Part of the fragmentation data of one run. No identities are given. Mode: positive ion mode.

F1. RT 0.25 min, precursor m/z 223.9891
peak_mz | height
:-: | :-:
218.984 | 999
137.019 | 387
131.019 | 381
190.989 | 334
143.019 | 289
152.025 | 198
173.029 | 125
158.024 | 112
200.973 | 105
144.018 | 103
132.018 | 102
122.014 | 97
206.103 | 92
138.018 | 89
149.019 | 71
73.029 | 68
183.051 | 60
134.999 | 58
188.092 | 57
146.024 | 56
182.035 | 55
128.014 | 53
162.994 | 53
161.030 | 52
219.019 | 52
153.023 | 48
74.060 | 46
155.019 | 40

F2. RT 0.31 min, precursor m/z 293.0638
peak_mz | height
:-: | :-:
261.058 | 999
143.019 | 400
173.030 | 340
161.030 | 318
160.133 | 308
275.074 | 220
191.040 | 179
137.019 | 171
203.040 | 154
203.054 | 145
155.019 | 109
152.024 | 102
131.019 | 78
158.024 | 61
272.066 | 60
182.035 | 47
243.049 | 45
70.066 | 45
164.921 | 44
221.052 | 43
185.030 | 42
263.063 | 41
119.019 | 40
146.025 | 38
167.030 | 35
170.997 | 34
85.029 | 31
158.998 | 31

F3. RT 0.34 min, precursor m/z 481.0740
peak_mz | height
:-: | :-:
301.009 | 999
319.019 | 434
198.986 | 430
240.997 | 120
259.001 | 111
216.997 | 100
228.994 | 98
282.998 | 72
180.975 | 63
173.029 | 41
155.019 | 41
185.030 | 39
342.034 | 35
221.051 | 31

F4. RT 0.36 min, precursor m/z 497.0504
peak_mz | height
:-: | :-:
316.987 | 999
334.996 | 839
214.964 | 258
244.967 | 114
196.953 | 102
274.975 | 74
170.996 | 69
226.964 | 68
189.007 | 56
358.012 | 52
158.997 | 48
256.968 | 47
172.953 | 46
232.975 | 43
298.975 | 35
237.028 | 33

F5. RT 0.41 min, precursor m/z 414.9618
peak_mz | height
:-: | :-:
334.996 | 999
316.987 | 819
214.964 | 352
244.971 | 145
274.977 | 110
232.972 | 108
226.963 | 104
196.953 | 99
170.997 | 95
172.953 | 74
98.976 | 63
256.970 | 54
85.029 | 46
412.058 | 39
238.954 | 38
68.993 | 34
276.967 | 34
123.064 | 32
65.917 | 32
60.984 | 31

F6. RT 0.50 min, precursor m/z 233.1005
peak_mz | height
:-: | :-:
233.100 | 999
215.089 | 973
187.075 | 97
205.051 | 41
84.960 | 36
131.049 | 35
191.962 | 32
163.027 | 31
74.060 | 31

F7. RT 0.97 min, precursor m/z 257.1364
peak_mz | height
:-: | :-:
257.136 | 999
239.126 | 113
73.882 | 34
239.091 | 32
138.003 | 31
67.955 | 31
181.813 | 30
53.912 | 27

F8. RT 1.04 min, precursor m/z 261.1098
peak_mz | height
:-: | :-:
261.109 | 999
215.059 | 260
203.058 | 169
86.097 | 111
95.049 | 111
238.169 | 107
132.102 | 107
62.982 | 93

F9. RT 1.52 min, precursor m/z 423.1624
peak_mz | height
:-: | :-:
423.162 | 999
139.039 | 344
123.044 | 230
291.087 | 171
165.055 | 140
237.139 | 81
206.865 | 72
107.850 | 68
303.782 | 66
264.331 | 64
275.699 | 61
65.976 | 58
75.059 | 54

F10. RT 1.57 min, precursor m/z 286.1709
peak_mz | height
:-: | :-:
286.170 | 999
254.091 | 162
268.161 | 96
244.975 | 63
148.846 | 59
51.942 | 49

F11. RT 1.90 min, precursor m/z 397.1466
peak_mz | height
:-: | :-:
397.144 | 999
234.086 | 154
235.095 | 142
253.865 | 59
189.130 | 53

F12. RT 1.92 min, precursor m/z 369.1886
peak_mz | height
:-: | :-:
369.189 | 999
183.183 | 38

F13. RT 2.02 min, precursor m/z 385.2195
peak_mz | height
:-: | :-:
385.225 | 999
167.070 | 108
367.210 | 81
367.168 | 63
273.005 | 57
237.029 | 56
96.876 | 50
176.908 | 50
78.082 | 42
75.880 | 41
62.026 | 41

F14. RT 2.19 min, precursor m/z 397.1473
peak_mz | height
:-: | :-:
397.141 | 999
235.094 | 147
234.087 | 75
185.043 | 54
207.888 | 46
118.936 | 46
181.952 | 43
74.082 | 43

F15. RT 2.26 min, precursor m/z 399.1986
peak_mz | height
:-: | :-:
399.197 | 999
381.186 | 79
385.808 | 61
88.867 | 57
171.972 | 55
114.008 | 55
53.075 | 45
50.957 | 41

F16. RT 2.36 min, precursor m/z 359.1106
peak_mz | height
:-: | :-:
359.111 | 999
162.030 | 155
207.065 | 113
179.070 | 105
123.044 | 62
104.001 | 55
67.039 | 50

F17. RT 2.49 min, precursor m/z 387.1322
peak_mz | height
:-: | :-:
231.054 | 999
249.065 | 397
387.133 | 303
213.043 | 215
254.070 | 32

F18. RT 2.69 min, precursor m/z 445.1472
peak_mz | height
:-: | :-:
445.151 | 999
415.135 | 162
248.065 | 101
163.040 | 62
123.044 | 43
218.056 | 41
151.040 | 41
202.108 | 35
249.075 | 28
293.135 | 28
303.090 | 20
110.967 | 19
60.934 | 19

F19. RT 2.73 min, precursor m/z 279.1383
peak_mz | height
:-: | :-:
237.091 | 999
279.142 | 989
131.049 | 793
225.091 | 703
211.076 | 566
132.057 | 540
107.049 | 525
109.065 | 461
135.080 | 353
199.075 | 308
261.127 | 248
95.049 | 220
111.081 | 213
175.112 | 208
117.070 | 201
105.070 | 191
81.070 | 185
145.101 | 184
133.065 | 179
149.096 | 170
71.050 | 169
121.065 | 168
127.112 | 162
223.076 | 158
251.107 | 157
185.097 | 154
93.070 | 151
181.050 | 150

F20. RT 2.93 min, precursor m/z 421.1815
peak_mz | height
:-: | :-:
233.076 | 999
383.164 | 86
401.177 | 50

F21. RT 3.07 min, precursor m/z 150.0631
peak_mz | height
:-: | :-:
150.063 | 999
106.037 | 730
105.033 | 216
96.052 | 22

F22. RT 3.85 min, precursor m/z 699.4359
peak_mz | height
:-: | :-:
369.195 | 999
387.206 | 336
269.107 | 113
229.075 | 104
351.184 | 99
333.173 | 59
287.116 | 52
247.085 | 51
410.222 | 32

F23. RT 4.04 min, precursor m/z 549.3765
peak_mz | height
:-: | :-:
549.380 | 999
333.168 | 130
125.096 | 87
335.184 | 76
123.042 | 57
291.156 | 55
81.070 | 54
59.050 | 44
193.122 | 43
233.115 | 41
165.090 | 38
534.826 | 37
207.100 | 37
143.107 | 36
247.131 | 35
83.050 | 34
99.044 | 34
298.313 | 34
89.125 | 33

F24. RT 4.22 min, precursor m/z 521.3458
peak_mz | height
:-: | :-:
521.352 | 999
125.096 | 200
119.086 | 130
127.112 | 122
149.096 | 120
109.101 | 115
143.107 | 113
95.086 | 111
93.070 | 100
59.050 | 90
139.076 | 88
141.091 | 83
135.081 | 79
107.086 | 78
89.060 | 76
95.050 | 74
109.065 | 73
145.101 | 72
133.101 | 72
161.097 | 70
71.050 | 70
499.698 | 67
259.321 | 63
153.091 | 62
485.332 | 62
92.896 | 61
81.070 | 60
135.117 | 60

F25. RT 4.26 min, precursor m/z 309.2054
peak_mz | height
:-: | :-:
309.204 | 999
291.195 | 916
249.185 | 464
137.060 | 392
273.185 | 369
95.085 | 265
93.070 | 265
245.191 | 252
81.070 | 251
123.081 | 245
107.086 | 233
151.112 | 218
133.101 | 209
125.096 | 189
121.101 | 187
109.065 | 186
83.086 | 186
179.107 | 176
99.081 | 175
71.086 | 169
119.086 | 163
163.112 | 160
193.123 | 153
165.091 | 151
137.096 | 150
105.070 | 145
67.055 | 142
153.091 | 140

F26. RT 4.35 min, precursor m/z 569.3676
peak_mz | height
:-: | :-:
569.366 | 999
125.096 | 123
353.231 | 116
227.128 | 101
97.102 | 82
89.060 | 78
381.189 | 68
67.055 | 67
510.592 | 61
293.044 | 58
83.086 | 58
59.050 | 55
149.060 | 54
538.208 | 52
79.054 | 50
95.086 | 50
89.967 | 49
189.113 | 48
81.070 | 47
407.411 | 43
112.876 | 43
71.049 | 42
66.934 | 38

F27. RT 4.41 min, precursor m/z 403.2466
peak_mz | height
:-: | :-:
229.026 | 999
185.000 | 460
403.247 | 412
149.060 | 256
241.063 | 69
211.015 | 66
285.089 | 52
203.010 | 43
131.049 | 38
81.070 | 34

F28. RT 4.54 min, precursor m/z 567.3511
peak_mz | height
:-: | :-:
567.353 | 999
123.042 | 150
125.097 | 146
97.101 | 130
351.215 | 119
149.060 | 94
251.125 | 94
107.086 | 93
89.060 | 78
227.129 | 75
467.267 | 71
79.055 | 71
83.086 | 66
330.108 | 66
81.070 | 65
466.394 | 65
407.241 | 62
189.112 | 61
109.101 | 58
295.229 | 57
204.777 | 56
95.072 | 54
55.055 | 50
93.070 | 47
60.010 | 43

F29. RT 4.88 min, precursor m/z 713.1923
peak_mz | height
:-: | :-:
399.076 | 999
149.060 | 353
197.012 | 352
267.054 | 209
371.080 | 177
215.023 | 156
417.086 | 100
285.065 | 73
105.034 | 61
179.001 | 43

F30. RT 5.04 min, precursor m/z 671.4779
peak_mz | height
:-: | :-:
373.226 | 999
355.216 | 740
671.476 | 132
357.148 | 95
391.236 | 91
396.243 | 87
337.205 | 77
89.060 | 53
277.342 | 40
333.986 | 33
119.098 | 32

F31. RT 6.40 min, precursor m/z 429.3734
peak_mz | height
:-: | :-:
429.376 | 999
81.070 | 239
95.086 | 235
121.101 | 135
109.101 | 131
69.070 | 130
107.086 | 122
135.117 | 108
57.070 | 100
175.112 | 99
411.363 | 98
157.101 | 96
71.086 | 92
123.117 | 90
97.101 | 88
199.133 | 83
153.127 | 81
181.122 | 77
147.117 | 77
189.128 | 74
159.117 | 73
163.148 | 72
149.132 | 71
85.101 | 69
231.211 | 67
93.070 | 63
393.351 | 63
111.117 | 61

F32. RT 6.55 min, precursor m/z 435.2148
peak_mz | height
:-: | :-:
435.215 | 999
417.339 | 192
399.324 | 104
109.101 | 97
89.060 | 64
113.925 | 62
169.888 | 56
73.044 | 55

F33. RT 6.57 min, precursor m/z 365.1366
peak_mz | height
:-: | :-:
365.136 | 999
59.050 | 107
57.070 | 81
103.076 | 78
109.065 | 62
85.101 | 54
109.101 | 54
139.146 | 47

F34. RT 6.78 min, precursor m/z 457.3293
peak_mz | height
:-: | :-:
457.328 | 999
95.086 | 103
440.362 | 102
109.101 | 93
107.086 | 79
121.102 | 64
119.086 | 61
135.116 | 59
127.112 | 47
71.086 | 39
362.941 | 39
72.888 | 38
88.985 | 35

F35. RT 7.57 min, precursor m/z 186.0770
peak_mz | height
:-: | :-:
186.077 | 999
121.966 | 70
162.993 | 56
149.838 | 48

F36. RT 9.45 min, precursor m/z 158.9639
peak_mz | height
:-: | :-:
90.977 | 999

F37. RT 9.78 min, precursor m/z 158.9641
peak_mz | height
:-: | :-:
90.977 | 999

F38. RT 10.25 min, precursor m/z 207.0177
peak_mz | height
:-: | :-:
115.964 | 999
133.975 | 438
184.002 | 158
165.991 | 84
156.991 | 70
116.972 | 54

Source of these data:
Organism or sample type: Homo sapiens
Acquired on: Q Exactive
Treatment: bacteriophage therapy with antibiotics
Method: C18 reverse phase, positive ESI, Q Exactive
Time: day 5
Extract: ethanol-water (1:1)
Clinical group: Staphylococcus aureus device infection
Material: skin swab
Dataset: Bacteriophage
Keywords: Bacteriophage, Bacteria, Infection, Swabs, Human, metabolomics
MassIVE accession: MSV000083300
